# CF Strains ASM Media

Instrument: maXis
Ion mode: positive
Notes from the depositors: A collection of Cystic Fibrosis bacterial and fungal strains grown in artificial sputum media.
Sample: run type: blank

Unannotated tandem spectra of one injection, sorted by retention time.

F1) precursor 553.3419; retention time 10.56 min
551.633 = 0.10 | 550.625 = 0.19 | 503.391 = 0.09 | 499.270 = 0.08 | 498.286 = 0.14 | 497.281 = 1.00 | 441.214 = 0.12 | 387.349 = 0.08 | 304.310 = 0.08 | 298.347 = 0.09 | 298.313 = 0.08 | 268.219 = 0.11 | 173.118 = 0.10 | 121.103 = 0.18

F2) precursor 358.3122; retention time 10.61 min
358.314 = 1.00 | 345.328 = 0.11 | 342.254 = 0.08 | 336.020 = 0.09 | 311.186 = 0.09 | 276.992 = 0.08 | 268.268 = 0.08 | 267.007 = 0.09 | 232.169 = 0.10 | 181.160 = 0.11 | 175.206 = 0.11 | 149.128 = 0.10 | 122.096 = 0.09 | 83.084 = 0.12

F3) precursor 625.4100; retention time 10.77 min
625.407 = 0.20 | 623.378 = 0.13 | 623.037 = 0.20 | 622.651 = 0.10 | 622.029 = 1.00 | 569.330 = 0.12 | 540.020 = 0.09 | 385.204 = 0.15 | 336.221 = 0.22 | 335.219 = 0.50 | 264.266 = 0.14 | 255.158 = 0.08 | 199.164 = 0.08 | 115.079 = 0.08

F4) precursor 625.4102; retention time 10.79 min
625.403 = 0.10 | 623.030 = 0.26 | 622.032 = 1.00 | 540.012 = 0.11 | 511.264 = 0.23 | 477.992 = 0.10 | 475.986 = 0.15 | 454.215 = 0.08 | 385.202 = 0.22 | 353.944 = 0.09 | 335.220 = 0.34 | 194.064 = 0.08 | 98.920 = 0.09 | 81.072 = 0.08

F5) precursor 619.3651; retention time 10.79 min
619.363 = 1.00 | 560.530 = 0.21 | 558.099 = 0.22 | 558.016 = 0.22 | 540.006 = 0.73 | 477.993 = 0.31 | 476.004 = 0.32 | 455.996 = 0.29 | 415.972 = 0.34 | 380.319 = 0.24 | 373.965 = 0.26 | 331.950 = 0.25 | 264.271 = 0.58 | 204.971 = 0.21

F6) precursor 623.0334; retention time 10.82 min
623.033 = 0.53 | 621.399 = 0.30 | 620.373 = 0.43 | 619.387 = 0.45 | 540.011 = 1.00 | 510.289 = 0.24 | 477.987 = 0.26 | 454.213 = 0.35 | 385.206 = 0.24 | 351.979 = 0.30 | 335.221 = 0.39 | 313.181 = 0.25 | 264.264 = 0.38 | 251.129 = 0.22

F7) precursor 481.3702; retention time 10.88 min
481.368 = 1.00 | 459.264 = 0.06 | 315.182 = 0.07 | 314.186 = 0.10 | 313.180 = 0.19 | 310.769 = 0.08 | 281.229 = 0.07 | 264.206 = 0.06 | 263.200 = 0.42 | 185.125 = 0.07 | 137.095 = 0.07 | 125.135 = 0.07 | 112.996 = 0.08 | 109.108 = 0.06

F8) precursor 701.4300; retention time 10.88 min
701.429 = 1.00 | 699.536 = 0.03 | 699.109 = 0.03 | 664.445 = 0.03 | 645.362 = 0.05 | 605.555 = 0.06 | 563.512 = 0.05 | 553.389 = 0.04 | 476.293 = 0.03 | 429.275 = 0.04 | 313.183 = 0.04 | 243.292 = 0.03 | 242.287 = 0.04 | 200.122 = 0.03

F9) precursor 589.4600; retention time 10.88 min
587.550 = 1.00 | 586.347 = 0.09 | 507.606 = 0.09 | 487.332 = 0.09 | 478.304 = 0.09 | 459.357 = 0.08 | 379.253 = 0.09 | 327.340 = 0.12 | 310.320 = 0.24 | 263.171 = 0.09 | 219.139 = 0.12 | 130.084 = 0.09 | 129.113 = 0.11 | 105.001 = 0.14

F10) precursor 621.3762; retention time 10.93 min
619.369 = 0.19 | 555.401 = 0.17 | 554.398 = 0.42 | 553.391 = 0.62 | 540.003 = 0.21 | 475.991 = 0.15 | 455.983 = 0.17 | 333.946 = 0.13 | 314.184 = 0.30 | 313.181 = 1.00 | 265.206 = 0.16 | 264.272 = 0.17 | 105.006 = 0.24 | 90.091 = 0.12

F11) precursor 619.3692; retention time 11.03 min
619.367 = 0.86 | 573.359 = 0.23 | 554.397 = 0.32 | 553.392 = 0.84 | 540.006 = 0.35 | 477.993 = 0.34 | 416.946 = 0.17 | 331.949 = 0.17 | 315.182 = 0.17 | 314.183 = 0.17 | 313.183 = 1.00 | 263.197 = 0.52 | 187.113 = 0.18 | 105.000 = 0.34

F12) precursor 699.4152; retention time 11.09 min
699.414 = 1.00 | 697.584 = 0.10 | 657.431 = 0.10 | 646.395 = 0.10 | 645.368 = 0.30 | 617.005 = 0.10 | 589.312 = 0.14 | 499.199 = 0.10 | 438.187 = 0.09 | 385.235 = 0.09 | 216.923 = 0.10 | 205.042 = 0.09 | 195.148 = 0.11 | 173.084 = 0.11

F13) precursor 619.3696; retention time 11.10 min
619.371 = 1.00 | 593.561 = 0.21 | 553.395 = 0.23 | 541.002 = 0.19 | 540.007 = 0.50 | 475.993 = 0.18 | 415.968 = 0.28 | 413.974 = 0.22 | 395.960 = 0.18 | 384.985 = 0.17 | 331.952 = 0.18 | 313.182 = 0.36 | 264.269 = 0.25 | 179.106 = 0.17

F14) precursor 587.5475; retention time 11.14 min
587.553 = 1.00 | 543.400 = 0.10 | 419.287 = 0.10 | 350.333 = 0.14 | 310.114 = 0.11 | 287.269 = 0.10 | 283.273 = 0.11 | 272.984 = 0.10 | 266.175 = 0.12 | 242.287 = 0.10 | 221.120 = 0.14 | 178.133 = 0.12 | 177.129 = 0.10 | 121.092 = 0.12

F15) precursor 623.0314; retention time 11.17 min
623.032 = 1.00 | 620.374 = 0.61 | 620.253 = 0.34 | 619.371 = 0.52 | 539.989 = 0.29 | 486.372 = 0.28 | 338.996 = 0.37 | 264.273 = 0.49 | 190.903 = 0.33 | 151.086 = 0.33 | 141.097 = 0.29 | 117.094 = 0.29 | 115.074 = 0.27 | 109.100 = 0.33

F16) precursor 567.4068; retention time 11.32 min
327.338 = 0.41 | 327.196 = 0.23 | 312.331 = 0.23 | 311.319 = 0.37 | 310.311 = 0.67 | 309.330 = 0.44 | 299.305 = 0.54 | 287.326 = 0.19 | 283.285 = 0.23 | 282.279 = 1.00 | 281.298 = 0.35 | 277.213 = 0.21 | 258.196 = 0.19 | 109.111 = 0.18

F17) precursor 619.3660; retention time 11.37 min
619.368 = 1.00 | 617.620 = 0.33 | 617.541 = 0.44 | 617.483 = 0.41 | 583.458 = 0.32 | 579.383 = 0.30 | 540.004 = 0.34 | 476.005 = 0.38 | 341.192 = 0.31 | 289.977 = 0.34 | 264.272 = 0.43 | 226.955 = 0.29 | 166.951 = 0.33 | 158.020 = 0.33

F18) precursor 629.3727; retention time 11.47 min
629.374 = 1.00 | 627.058 = 0.04 | 624.244 = 0.03 | 553.340 = 0.06 | 546.006 = 0.04 | 514.283 = 0.05 | 477.448 = 0.03 | 403.179 = 0.04 | 400.915 = 0.04 | 368.381 = 0.05 | 234.172 = 0.04 | 233.087 = 0.05 | 213.122 = 0.03 | 117.090 = 0.07

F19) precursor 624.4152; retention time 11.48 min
622.027 = 1.00 | 621.369 = 0.15 | 608.398 = 0.24 | 607.390 = 0.60 | 554.437 = 0.13 | 552.331 = 0.27 | 551.330 = 0.34 | 540.011 = 0.13 | 497.266 = 0.22 | 496.270 = 0.31 | 495.267 = 0.76 | 493.831 = 0.12 | 477.987 = 0.21 | 383.137 = 0.13

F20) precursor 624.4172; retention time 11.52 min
622.438 = 0.13 | 622.031 = 1.00 | 552.329 = 0.32 | 551.331 = 0.40 | 540.010 = 0.14 | 496.279 = 0.14 | 495.265 = 0.54 | 477.987 = 0.25 | 455.993 = 0.14 | 439.213 = 0.43 | 352.012 = 0.14 | 300.276 = 0.13 | 264.271 = 0.14 | 125.992 = 0.13

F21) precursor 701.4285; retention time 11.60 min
701.431 = 1.00 | 699.608 = 0.08 | 699.451 = 0.09 | 568.348 = 0.06 | 497.286 = 0.06 | 457.264 = 0.06 | 447.300 = 0.06 | 423.272 = 0.07 | 335.327 = 0.07 | 264.271 = 0.06 | 247.247 = 0.06 | 133.091 = 0.08 | 111.123 = 0.06 | 90.980 = 0.06

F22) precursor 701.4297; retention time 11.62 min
701.430 = 1.00 | 698.984 = 0.06 | 680.443 = 0.06 | 669.327 = 0.06 | 605.547 = 0.08 | 521.430 = 0.06 | 512.255 = 0.08 | 457.188 = 0.06 | 423.302 = 0.07 | 420.350 = 0.07 | 267.279 = 0.07 | 260.168 = 0.07 | 125.099 = 0.07 | 116.034 = 0.06

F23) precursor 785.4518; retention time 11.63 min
785.451 = 0.74 | 724.502 = 0.23 | 723.492 = 0.18 | 577.515 = 0.13 | 563.216 = 0.13 | 416.189 = 0.13 | 349.362 = 0.16 | 206.140 = 0.15 | 185.076 = 0.13 | 184.074 = 1.00 | 157.122 = 0.13 | 149.060 = 0.18 | 146.983 = 0.20 | 87.047 = 0.25

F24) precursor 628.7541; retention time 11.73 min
625.510 = 0.14 | 587.437 = 0.28 | 586.542 = 0.11 | 586.436 = 1.00 | 545.992 = 0.14 | 531.378 = 0.21 | 530.374 = 0.31 | 474.315 = 0.11 | 446.279 = 0.11 | 396.941 = 0.11 | 351.300 = 0.12 | 190.848 = 0.13 | 175.136 = 0.15 | 118.118 = 0.11

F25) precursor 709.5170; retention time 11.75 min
651.560 = 0.12 | 645.374 = 0.15 | 587.438 = 0.16 | 586.441 = 0.71 | 583.319 = 0.12 | 531.363 = 0.19 | 530.375 = 0.23 | 474.311 = 0.25 | 416.289 = 0.15 | 341.232 = 0.16 | 125.093 = 0.36 | 124.089 = 1.00 | 123.119 = 0.13 | 120.020 = 0.19

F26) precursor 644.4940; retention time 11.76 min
640.341 = 0.12 | 608.425 = 1.00 | 607.994 = 0.12 | 586.445 = 0.12 | 535.332 = 0.11 | 530.377 = 0.20 | 474.304 = 0.17 | 405.972 = 0.11 | 329.147 = 0.11 | 284.976 = 0.11 | 278.258 = 0.12 | 264.266 = 0.14 | 256.246 = 0.12 | 157.129 = 0.14

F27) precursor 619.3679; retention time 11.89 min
619.365 = 1.00 | 617.513 = 0.20 | 596.882 = 0.23 | 577.452 = 0.21 | 573.366 = 0.25 | 539.999 = 0.40 | 447.279 = 0.21 | 417.051 = 0.24 | 393.969 = 0.28 | 283.280 = 0.25 | 258.171 = 0.25 | 255.231 = 0.21 | 227.999 = 0.28 | 158.969 = 0.20

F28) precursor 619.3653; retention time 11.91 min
619.365 = 1.00 | 577.357 = 0.15 | 565.335 = 0.15 | 558.017 = 0.26 | 540.004 = 0.14 | 507.414 = 0.18 | 477.984 = 0.17 | 433.269 = 0.15 | 415.970 = 0.16 | 359.063 = 0.17 | 354.946 = 0.15 | 291.876 = 0.14 | 90.974 = 0.17 | 83.881 = 0.15

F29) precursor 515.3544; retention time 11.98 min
515.356 = 1.00 | 513.450 = 0.18 | 513.409 = 0.16 | 363.791 = 0.16 | 343.819 = 0.21 | 325.217 = 0.17 | 285.039 = 0.20 | 274.282 = 0.19 | 268.229 = 0.20 | 251.810 = 0.17 | 250.188 = 0.19 | 218.924 = 0.20 | 212.096 = 0.17 | 148.122 = 0.23

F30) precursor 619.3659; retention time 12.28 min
619.362 = 1.00 | 616.577 = 0.40 | 545.395 = 0.31 | 540.011 = 0.58 | 494.052 = 0.27 | 490.955 = 0.29 | 489.415 = 0.27 | 455.976 = 0.27 | 420.244 = 0.33 | 413.980 = 0.30 | 335.117 = 0.29 | 287.953 = 0.29 | 216.923 = 0.27 | 145.025 = 0.27
